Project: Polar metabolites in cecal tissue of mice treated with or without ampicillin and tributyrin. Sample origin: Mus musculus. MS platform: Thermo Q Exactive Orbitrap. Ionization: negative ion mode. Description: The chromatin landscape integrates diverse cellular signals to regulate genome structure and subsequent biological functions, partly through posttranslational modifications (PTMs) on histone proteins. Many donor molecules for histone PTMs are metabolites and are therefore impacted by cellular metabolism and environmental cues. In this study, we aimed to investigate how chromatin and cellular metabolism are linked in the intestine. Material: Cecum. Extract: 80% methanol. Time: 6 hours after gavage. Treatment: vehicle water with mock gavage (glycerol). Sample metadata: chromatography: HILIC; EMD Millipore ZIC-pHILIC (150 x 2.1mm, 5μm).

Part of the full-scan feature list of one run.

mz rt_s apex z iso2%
152.060 919 8.1e5 - -
161.045 919 5.7e5 1 -
315.081 921 4.5e5 1 -
188.056 923 1.4e6 1 -
225.061 928 1.4e6 - -
128.010 928 5.1e5 - -
179.056 928 3.7e5 - -
106.041 930 4.7e5 - -
132.030 934 2.3e7 1 1
88.040 934 1.3e6 1 -
137.041 936 1.3e6 - -
115.004 936 4.2e5 1 -
287.050 936 3.7e5 1 -
174.041 940 3.9e6 1 1
111.009 946 3.9e5 - -
101.025 946 3.6e5 1 -
57.034 946 3.2e5 - -
147.030 948 2.7e6 1 -
85.030 948 5.4e5 1 -
171.006 950 3.0e6 1 -
129.019 950 2.1e6 1 1
191.020 950 2.1e6 1 2
87.009 950 1.2e6 - -
128.010 950 4.6e5 - -
209.030 950 4.0e5 1 9
558.065 954 4.0e5 1 4
128.010 960 5.5e5 - -
133.014 969 3.1e7 1 1
75.009 969 1.2e6 1 -
210.028 969 1.0e6 1 -
606.075 970 3.3e6 1 5
78.959 971 1.2e6 - -
613.140 972 9.9e5 1 6
448.113 972 4.0e5 1 3
117.019 973 5.1e6 1 1
73.029 973 4.1e5 - -
103.004 977 7.3e5 1 -
140.012 981 2.9e6 - -
147.030 981 2.8e6 1 1
106.041 987 6.2e5 - -
